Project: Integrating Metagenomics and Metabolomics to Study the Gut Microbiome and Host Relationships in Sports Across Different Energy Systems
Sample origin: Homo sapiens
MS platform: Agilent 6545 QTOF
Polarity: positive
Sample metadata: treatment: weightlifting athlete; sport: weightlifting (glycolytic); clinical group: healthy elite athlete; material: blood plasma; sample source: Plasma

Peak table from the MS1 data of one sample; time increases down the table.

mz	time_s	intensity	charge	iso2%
165.055	462	1.2e3	-	-
72.946	463	2.2e3	-	-
737.286	463	1.5e3	-	-
107.086	464	1.2e3	-	-
738.061	465	1.2e3	-	-
177.127	467	2.7e3	1	-
585.271	468	5.4e3	1	-
149.023	468	2.7e3	-	-
106.942	469	1.5e3	-	-
340.248	470	1.3e3	-	-
257.175	471	4.7e3	-	-
249.222	471	2.6e3	-	-
198.185	472	7.8e3	-	-
275.201	472	4.5e3	-	-
233.190	472	3.4e3	-	-
360.275	473	2.8e3	-	-
68.983	474	1.2e3	-	-
119.088	477	1.3e3	-	-
281.051	478	2.9e3	-	-
107.049	479	6.7e3	1	-
334.124	479	3.9e3	-	-
318.078	479	3.5e3	-	-
295.062	479	2.7e3	-	-
147.081	479	2.5e3	-	-
384.274	479	1.6e3	-	-
277.053	479	1.3e3	-	-
804.933	480	1.3e3	-	-
223.133	481	6.7e3	-	-
205.123	481	2.0e3	-	-
123.117	481	1.9e3	-	-
947.793	481	1.5e3	-	-
102.055	481	1.3e3	-	-
93.984	483	2.0e3	-	-
193.160	483	1.7e3	-	-
228.196	483	1.5e3	-	-
95.086	484	2.6e3	-	-
211.169	484	2.0e3	-	-
250.178	485	4.9e3	1	-
118.097	485	1.2e3	-	-
340.249	486	3.6e3	-	-
109.101	486	3.3e3	-	-
342.029	488	3.4e3	-	-
344.026	488	2.3e3	-	-
617.259	488	1.4e3	-	-
260.048	489	6.8e3	-	-
262.045	489	2.8e3	-	-
263.052	489	2.3e3	-	-
948.221	489	1.5e3	-	-
279.094	490	6.0e3	1	-
195.101	490	2.2e3	-	-
225.043	491	3.5e3	-	-
223.064	491	2.2e3	-	-
262.217	491	1.8e3	-	-
737.737	492	1.5e3	-	-
599.286	492	1.3e3	-	-
77.039	493	3.2e3	-	-
140.068	494	1.2e3	-	-
330.264	495	6.1e3	-	-
225.196	497	2.0e3	-	-
75.974	497	1.6e3	-	-
718.779	497	1.2e3	-	-
601.267	498	1.3e3	-	-
430.318	499	1.7e3	-	-
251.183	499	1.3e3	-	-
225.149	499	1.2e3	-	-
416.317	500	3.0e3	1	-
616.252	502	1.2e3	1	-
249.222	503	4.0e3	1	-
346.010	503	1.8e3	-	-
87.924	503	1.8e3	-	-
118.943	505	1.2e3	-	-
116.973	506	1.5e3	-	-
273.111	507	2.9e3	-	-
305.048	507	2.6e3	-	-
149.060	507	2.4e3	-	-
233.118	507	2.1e3	-	-
321.092	507	1.8e3	-	-
387.253	509	2.8e3	-	-
99.959	509	1.3e3	-	-
366.263	510	2.7e3	-	-
988.171	510	1.2e3	-	-
883.554	511	2.1e3	-	-
365.278	512	3.5e3	1	-
981.951	512	3.5e3	-	-
982.062	512	1.9e3	-	-
90.903	512	1.2e3	-	-
981.728	513	4.5e3	-	-
981.615	513	3.9e3	-	-
981.504	513	3.5e3	3	-
357.278	513	2.4e3	-	-
1079.422	513	1.6e3	-	-
1079.305	513	1.3e3	-	-
988.066	513	1.2e3	-	-
301.287	514	2.1e3	-	-
1079.555	514	1.6e3	-	-
986.224	515	1.6e3	3	-
971.832	516	5.0e3	-	-
972.052	516	3.8e3	-	-
887.654	516	2.8e3	-	-
972.387	516	2.1e3	-	-
981.389	516	1.9e3	1	37
1093.117	516	1.6e3	2	-
1093.241	516	1.6e3	2	-
1093.365	516	1.6e3	-	-
1093.492	516	1.6e3	-	-
883.458	516	1.3e3	-	-
985.834	517	5.7e3	3	-
1093.681	517	5.0e3	-	-
1092.926	517	4.9e3	2	-
971.718	517	4.4e3	-	-
980.227	517	4.3e3	2	-
416.215	517	4.0e3	1	-
972.165	517	3.0e3	-	-
887.552	517	2.0e3	-	-
887.756	517	2.0e3	-	-
982.503	517	1.9e3	-	-
982.831	517	1.7e3	-	-
1084.054	517	1.6e3	-	-
1083.799	517	1.6e3	-	-
881.904	517	1.6e3	-	-
1093.809	518	4.9e3	-	-
985.720	518	3.6e3	3	-
386.290	518	3.5e3	-	-
971.607	518	2.7e3	3	-
702.342	518	2.3e3	1	-
887.350	518	2.3e3	2	-
887.452	518	2.1e3	-	-
986.111	518	1.7e3	-	-
1096.172	518	1.7e3	-	-
1099.684	518	1.6e3	-	-
1080.800	518	1.5e3	-	-
984.159	518	1.5e3	3	-
971.377	518	1.3e3	2	-
944.468	518	1.3e3	-	-
1021.399	518	1.2e3	-	-
1080.925	518	1.2e3	-	-
882.055	519	7.1e3	-	-
980.114	519	7.0e3	-	-
881.653	519	4.3e3	2	-
869.048	519	4.0e3	-	-
980.445	519	3.5e3	-	-
869.147	519	3.4e3	-	-
1092.797	519	3.4e3	-	-
985.604	519	2.9e3	-	-
1000.625	519	2.8e3	-	-
979.279	519	2.7e3	-	-
881.550	519	2.7e3	1	-
982.276	519	2.6e3	-	-
882.455	519	2.5e3	-	-
471.269	519	2.4e3	-	-
1085.554	519	2.3e3	-	-
982.613	519	2.1e3	-	-
1092.668	519	2.1e3	-	-
1050.288	519	2.0e3	-	-
1085.736	519	2.0e3	-	-
980.550	519	1.9e3	2	-
868.946	519	1.8e3	2	-
1094.056	519	1.7e3	-	-
981.163	519	1.6e3	-	-
1083.681	519	1.6e3	-	-
1088.669	519	1.6e3	2	-
882.003	519	1.5e3	-	-
801.775	519	1.5e3	-	-
1071.422	519	1.5e3	-	-
977.829	519	1.4e3	-	-
972.115	519	1.4e3	-	-
874.648	519	1.4e3	-	-
887.143	519	1.2e3	-	-
1089.188	519	1.2e3	-	-
979.390	520	8.1e3	-	-
881.754	520	7.6e3	2	-
585.270	520	6.9e3	1	-
1086.114	520	6.8e3	2	-
966.164	520	5.8e3	-	-
882.352	520	4.2e3	-	-
1000.393	520	3.1e3	-	-
1000.739	520	2.6e3	-	-
1089.054	520	2.4e3	2	-
288.155	520	2.2e3	-	-
1088.803	520	1.9e3	2	-
1050.411	520	1.7e3	-	-
985.495	520	1.5e3	-	-
1088.434	520	1.5e3	-	-
882.106	520	1.5e3	-	-
968.159	520	1.4e3	-	-
963.383	520	1.4e3	-	-
1090.923	520	1.3e3	-	-
1014.522	520	1.3e3	-	-
1080.554	520	1.3e3	-	-
1090.801	520	1.2e3	-	-
1086.363	521	7.8e3	-	-
81.938	521	4.5e3	-	-
1073.424	521	4.1e3	2	-
1088.929	521	3.5e3	2	-
869.248	521	3.1e3	-	-
965.551	521	2.9e3	3	-
971.491	521	2.5e3	2	-
982.167	521	2.1e3	-	-
1050.036	521	1.9e3	2	-
1014.396	521	1.8e3	-	-
1000.263	521	1.5e3	-	-
1099.555	521	1.5e3	-	-
1092.545	521	1.3e3	-	-
1084.306	521	1.2e3	-	-
984.627	521	1.2e3	-	-
1073.549	522	5.4e3	-	-
1073.297	522	4.3e3	2	-
106.086	522	4.0e3	-	-
1074.054	522	2.4e3	-	-
965.159	522	2.3e3	2	-
1073.173	522	2.3e3	2	-
1050.160	522	2.0e3	2	-
954.377	522	2.0e3	-	-
1089.692	522	1.7e3	-	-
538.351	522	1.7e3	-	-
1000.723	522	1.6e3	-	-
954.155	522	1.3e3	3	-
968.500	522	1.2e3	-	-
355.264	523	4.2e3	-	-
1086.862	523	2.4e3	-	-
868.849	523	2.1e3	2	-
954.267	523	2.0e3	-	-
1084.178	523	1.5e3	-	-
342.265	524	8.1e3	1	-
963.500	524	1.3e3	-	-
1096.428	524	1.2e3	-	-
244.264	525	2.7e3	-	-
1088.308	525	1.3e3	-	-
386.291	527	1.8e3	-	-
1094.296	527	1.5e3	-	-
1096.934	527	1.4e3	-	-
1096.677	527	1.3e3	-	-
1087.813	528	7.1e3	-	-
1087.366	528	3.7e3	-	-
966.612	528	3.3e3	-	-
966.834	528	2.7e3	-	-
952.272	528	1.8e3	-	-
966.501	529	4.1e3	-	-
93.033	529	3.2e3	-	-
966.389	529	3.1e3	3	-
121.039	529	3.1e3	-	-
1094.178	529	1.7e3	-	-
1087.867	529	1.4e3	-	-
1071.180	530	8.5e3	-	-
1071.305	530	7.7e3	-	-
1070.930	530	4.9e3	2	-
1087.248	530	2.9e3	2	-
121.064	530	2.3e3	-	-
966.946	530	2.2e3	-	-
200.237	530	1.8e3	-	-
1071.239	530	1.8e3	-	-
1089.937	530	1.6e3	2	-
1071.361	530	1.5e3	-	-
1087.882	530	1.5e3	-	-
1090.174	530	1.3e3	-	-
1090.306	530	1.2e3	-	-
1071.054	531	6.3e3	2	-
456.332	531	4.8e3	1	-
1071.805	531	2.9e3	-	-
1087.129	531	2.8e3	-	-
1070.801	531	2.0e3	-	-
1071.604	531	1.2e3	3	-
1071.679	532	4.5e3	-	-
440.278	532	3.1e3	-	-
302.215	532	3.0e3	-	-
207.175	532	2.0e3	-	-
165.164	532	1.5e3	-	-
952.160	532	1.5e3	3	-
972.385	532	1.3e3	-	-
414.301	533	5.2e3	-	-
432.310	533	2.2e3	-	-
109.101	533	1.5e3	-	-
270.279	535	4.0e3	-	-
718.280	535	1.7e3	-	-
235.005	536	4.0e3	-	-
485.357	536	1.2e3	-	-
135.080	537	2.8e3	-	-
332.316	537	2.5e3	-	-
1083.187	537	2.5e3	-	-
1082.810	537	2.4e3	2	-
1083.062	537	2.2e3	-	-
223.005	537	2.0e3	-	-
1082.939	537	1.8e3	-	-
209.154	537	1.6e3	-	-
250.028	537	1.6e3	-	-
1067.184	537	1.6e3	-	-
121.072	537	1.4e3	-	-
116.973	538	1.4e3	-	-
263.082	538	1.3e3	-	-
288.253	539	3.2e3	-	-
122.054	539	1.3e3	-	-
105.034	539	1.2e3	-	-
89.940	541	2.4e3	-	-
1066.804	541	1.5e3	2	-
165.055	541	1.3e3	-	-
1066.929	542	2.2e3	-	-
595.348	542	2.2e3	-	-
1067.054	542	1.4e3	-	-
214.253	543	4.1e3	1	-
67.998	543	1.5e3	-	-
412.305	544	1.7e3	1	-
119.088	545	1.2e3	-	-
597.366	546	4.8e3	1	-
180.102	546	3.5e3	-	-
286.275	546	2.8e3	-	-
593.333	546	2.0e3	-	-
258.280	547	1.3e3	-	-
356.280	548	3.6e3	-	-
106.087	550	6.1e3	-	-
332.297	550	3.5e3	-	-
112.099	550	1.6e3	-	-
268.264	550	1.6e3	-	-
102.092	551	1.8e3	-	-
388.307	552	2.9e3	1	-
378.241	553	4.5e3	-	-
153.055	553	3.1e3	-	-
346.009	553	2.0e3	-	-
262.253	554	6.7e3	-	-
251.128	554	3.8e3	-	-
286.144	555	6.2e3	-	-
135.044	555	4.6e3	1	-
382.296	555	1.3e3	-	-
237.112	556	3.6e3	-	-
255.122	556	2.8e3	-	-
333.167	556	1.7e3	-	-
174.993	556	1.4e3	-	-
304.285	557	7.4e3	-	-
540.366	557	3.1e3	1	-
97.008	557	1.2e3	-	-
316.285	558	1.6e3	-	-
106.943	559	1.5e3	-	-
250.998	559	1.2e3	-	-
316.248	561	4.9e3	-	-
368.280	562	6.2e3	-	-
272.259	562	1.4e3	-	-
73.937	562	1.2e3	-	-
102.055	563	1.2e3	-	-
286.144	564	2.5e3	-	-
313.217	564	2.2e3	-	-
1088.498	565	2.5e3	1	76
119.086	565	2.4e3	-	-
258.280	565	2.2e3	-	-
1088.759	565	2.2e3	1	92
437.194	565	2.0e3	-	-
1023.822	565	1.3e3	-	-
195.121	565	1.2e3	-	-
1023.181	566	7.5e3	-	-
1023.357	566	7.5e3	1	-
1023.299	566	7.2e3	-	-
1023.413	566	7.1e3	1	-
1087.004	566	7.1e3	2	-
1087.565	566	6.3e3	1	-
1015.706	566	5.5e3	-	-
1023.235	566	5.2e3	-	-
1023.123	566	4.8e3	-	-
966.504	566	4.5e3	-	-
1023.060	566	4.1e3	-	-
1023.594	566	3.5e3	-	-
1023.651	566	3.4e3	-	-
1086.878	566	3.2e3	1	-
416.215	566	3.1e3	-	-
1015.589	566	2.8e3	-	-
1090.624	566	2.7e3	-	-
1015.530	566	2.6e3	-	-
966.725	566	2.3e3	-	-
1086.814	566	2.3e3	1	-
1090.562	566	2.2e3	-	-
277.253	566	2.2e3	-	-
1087.741	566	2.2e3	-	-
1015.469	566	1.7e3	-	-
702.342	566	1.6e3	1	-
1080.192	566	1.4e3	-	-
1026.831	566	1.4e3	-	-
1023.847	566	1.4e3	-	-
1080.794	566	1.4e3	-	-
915.740	566	1.3e3	-	-
1087.855	566	1.2e3	3	-
1086.942	567	6.1e3	2	-
1015.883	567	5.4e3	-	-
1023.472	567	4.5e3	-	-
1015.943	567	4.5e3	-	-
1087.628	567	4.5e3	1	-
1015.999	567	3.8e3	-	-
959.389	567	3.8e3	-	-
1023.529	567	3.8e3	1	-
1087.688	567	3.6e3	-	-
1015.648	567	3.5e3	-	-
959.611	567	3.0e3	-	-
966.447	567	3.0e3	-	-
966.340	567	2.8e3	3	-
1023.002	567	2.6e3	-	-
1023.716	567	2.3e3	-	-
1079.686	567	2.2e3	-	-
1023.773	567	2.2e3	-	-
1082.495	567	1.8e3	-	-
1090.374	567	1.8e3	-	-
1090.813	567	1.6e3	-	-
1090.690	567	1.5e3	-	-
1082.624	567	1.5e3	-	-
1082.928	567	1.5e3	-	-
